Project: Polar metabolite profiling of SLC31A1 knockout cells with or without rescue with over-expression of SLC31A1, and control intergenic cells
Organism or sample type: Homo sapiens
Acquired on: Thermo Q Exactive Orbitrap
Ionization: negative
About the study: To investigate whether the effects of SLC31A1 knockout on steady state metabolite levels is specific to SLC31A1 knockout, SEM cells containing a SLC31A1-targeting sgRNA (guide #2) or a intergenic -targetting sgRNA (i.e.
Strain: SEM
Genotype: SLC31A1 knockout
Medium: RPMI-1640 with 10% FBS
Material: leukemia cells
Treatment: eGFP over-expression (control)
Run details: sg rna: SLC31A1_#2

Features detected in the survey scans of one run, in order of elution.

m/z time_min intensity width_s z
76.970 14.85 4.1e6 10 -
96.978 14.88 1.9e6 11 -
149.009 14.88 6.9e5 13 -
194.916 14.88 3.1e5 11 -
274.881 14.91 1.8e6 146 -
351.861 14.91 7.8e5 144 -
258.921 14.91 5.9e5 223 -
288.950 14.93 6.4e5 4 -
112.937 14.93 4.0e5 24 -
95.980 14.96 2.8e6 15 -
428.838 15.07 4.7e5 140 1
172.958 15.10 3.6e6 7 -
96.977 15.12 1.6e6 11 -
95.980 15.15 2.4e6 11 -
94.978 15.15 3.1e5 13 -
350.861 15.23 3.1e6 145 -
352.858 15.23 4.3e5 144 1
94.977 15.23 3.6e5 10 -
128.035 15.31 3.8e6 7 -
381.988 15.31 1.4e6 16 1
94.993 15.31 3.1e5 10 -
76.970 15.34 3.9e6 31 -
135.945 15.34 3.3e5 152 -
328.925 15.37 3.7e5 173 -
96.977 15.40 1.7e6 11 -
238.892 15.40 1.3e6 20 -
94.984 15.42 3.9e5 31 -
76.970 15.53 4.1e6 5 -
96.978 15.53 1.9e6 31 -
406.903 15.61 3.6e5 170 -
510.887 15.64 3.2e5 18 -
76.970 15.72 3.8e6 15 -
172.958 15.75 3.8e6 42 -
80.965 15.75 6.8e5 179 -
213.982 15.75 3.8e5 37 -
278.999 15.88 4.8e5 11 -
444.948 15.91 9.7e5 22 1
94.977 15.91 3.3e5 11 -
95.980 16.02 2.7e6 41 -
138.988 16.02 5.1e5 259 -
76.970 16.07 4.0e6 31 -
94.993 16.07 3.2e5 8 -
96.977 16.10 1.8e6 52 -
138.020 16.10 1.0e6 111 -
351.003 16.10 3.4e5 17 1
105.019 16.13 6.6e5 10 -
214.983 16.18 8.9e5 13 1
94.977 16.24 3.0e5 10 -
94.993 16.35 3.5e5 8 -
128.035 16.37 3.2e6 10 -
172.958 16.43 3.8e6 49 -
94.977 16.46 3.5e5 11 -
94.993 16.46 3.5e5 11 -
128.035 16.54 3.1e6 8 -
128.035 16.65 3.1e6 7 -
152.989 16.65 3.7e5 109 -
257.982 16.67 4.1e5 5 1
416.948 16.67 3.4e5 5 1
105.019 16.78 6.3e5 11 -
172.970 16.78 3.2e5 196 -
76.970 16.81 3.7e6 25 -
96.977 16.92 1.6e6 42 -
94.993 17.03 3.7e5 15 -
100.986 17.05 9.5e5 60 -
105.019 17.08 5.5e5 11 -
313.931 17.08 4.2e5 46 -
172.958 17.11 3.5e6 39 -
128.035 17.11 2.7e6 13 -
105.989 17.11 3.5e5 255 -
100.986 17.14 1.0e6 15 -
95.980 17.19 2.5e6 16 -
135.030 17.19 6.5e5 44 -
94.993 17.27 3.6e5 10 -
105.019 17.35 6.4e5 13 -
146.966 17.46 2.4e6 16 -
166.957 17.54 1.4e6 5 -
96.988 17.60 2.7e6 6 -
101.981 17.60 6.1e5 15 -
416.947 17.63 8.7e5 20 1
895.368 17.63 3.3e5 6 -
244.906 17.63 3.0e5 67 -
372.957 17.65 4.3e5 32 -
124.001 17.71 1.1e6 10 -
150.962 17.71 3.0e5 37 -
220.919 17.73 3.1e5 6 -
498.820 17.73 3.0e5 6 -
228.947 17.75 5.6e5 21 -
188.956 17.76 1.3e6 30 -
180.926 17.76 8.7e5 21 -
352.862 17.76 7.6e5 19 -
228.944 17.76 7.6e5 10 -
123.971 17.76 6.1e5 32 -
416.900 17.76 6.1e5 4 -
392.855 17.76 5.7e5 24 -
246.898 17.76 5.4e5 23 -
101.989 17.76 4.5e5 35 -
167.961 17.76 4.5e5 33 -
259.984 17.76 3.9e5 4 -
626.811 17.78 6.7e5 20 -
453.851 17.78 3.1e6 19 1
